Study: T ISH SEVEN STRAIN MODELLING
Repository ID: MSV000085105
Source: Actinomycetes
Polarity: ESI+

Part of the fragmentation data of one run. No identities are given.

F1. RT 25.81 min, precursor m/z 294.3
strong (>30%): 196.6 202.0 221.3 294.3
medium (5-30%): 73.6 83.0 87.4 196.5 196.7
weak (<5%): 78.0 81.6 98.9 111.0 139.9 183.6 249.8 273.5 288.3

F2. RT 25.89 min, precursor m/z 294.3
strong (>30%): 196.6 202.0 221.3 294.3
medium (5-30%): 73.6 83.0 87.4 196.5 196.7
weak (<5%): 91.5 146.1 147.7 183.1 183.6 238.0

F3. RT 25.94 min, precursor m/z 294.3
strong (>30%): 196.6 202.0 221.3 294.3
medium (5-30%): 73.6 73.6 83.0 87.4 196.5 196.7
weak (<5%): 74.0 77.0 89.1 144.7 190.1 258.4

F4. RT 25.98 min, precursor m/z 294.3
strong (>30%): 196.6 202.0 221.3 294.3
medium (5-30%): 73.6 87.4 196.5 196.6 196.7 196.7 201.9 202.1 294.2
weak (<5%): 83.0 86.8 87.4 87.4 114.5 117.2 132.0 134.1 162.0 182.9 183.6 194.9 196.6 196.7 206.1 215.0 221.2

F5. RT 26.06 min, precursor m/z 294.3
strong (>30%): 196.6 202.0 221.3 294.3
medium (5-30%): 73.6 73.6 83.0 87.4 196.5 196.6 196.7 196.7 201.9 202.1 294.2 294.3
weak (<5%): 73.6 73.6 87.4 90.0 106.0 111.0 111.0 124.9 137.3 174.2 179.0 183.6 202.0 204.3 232.4 270.2 281.8 294.2

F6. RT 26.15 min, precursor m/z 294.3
strong (>30%): 196.6 202.0 221.3 294.3
medium (5-30%): 73.6 83.0 87.4 196.5 196.7 202.1
weak (<5%): 72.1 82.1 84.2 90.1 140.6 182.9

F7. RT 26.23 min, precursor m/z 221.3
strong (>30%): 196.6 202.0 221.3
medium (5-30%): 73.6 83.0 87.4 196.5 196.7 201.9
weak (<5%): 72.2 83.1 96.1 142.7 158.8 183.2

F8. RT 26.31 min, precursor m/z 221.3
strong (>30%): 196.6 202.0 221.3
medium (5-30%): 73.6 87.4 196.5 196.7 201.9
weak (<5%): 66.0 83.0 106.5 114.5 165.2 183.6 199.3 209.1

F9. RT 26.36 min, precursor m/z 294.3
strong (>30%): 196.6 202.0 221.3 294.3
medium (5-30%): 73.6 83.0 87.4 196.5 196.7 202.1
weak (<5%): 106.9 140.5 153.9 183.2 183.6 236.1 265.7

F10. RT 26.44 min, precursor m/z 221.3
strong (>30%): 196.6 202.0 221.3
medium (5-30%): 73.6 83.0 87.4 196.5 196.7 202.1
weak (<5%): 54.0 111.1 129.2 174.0 177.1

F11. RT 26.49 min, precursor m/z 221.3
strong (>30%): 196.6 202.0 221.3
medium (5-30%): 73.6 83.0 87.4 196.5 196.6 196.7 196.7 201.9 202.1
weak (<5%): 86.7 87.4 87.4 87.4 90.0 91.1 97.7 102.7 127.3 132.1 140.2 186.2 202.1 202.2 205.6 221.2

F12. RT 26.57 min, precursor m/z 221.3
strong (>30%): 196.6 202.0 221.3
medium (5-30%): 73.6 73.6 73.6 87.4 196.5 196.6 196.7 196.7 201.9 202.1
weak (<5%): 65.0 83.0 90.0 105.5 110.9 132.9 133.1 161.4 163.0 164.7 180.2 196.6 196.6 221.3
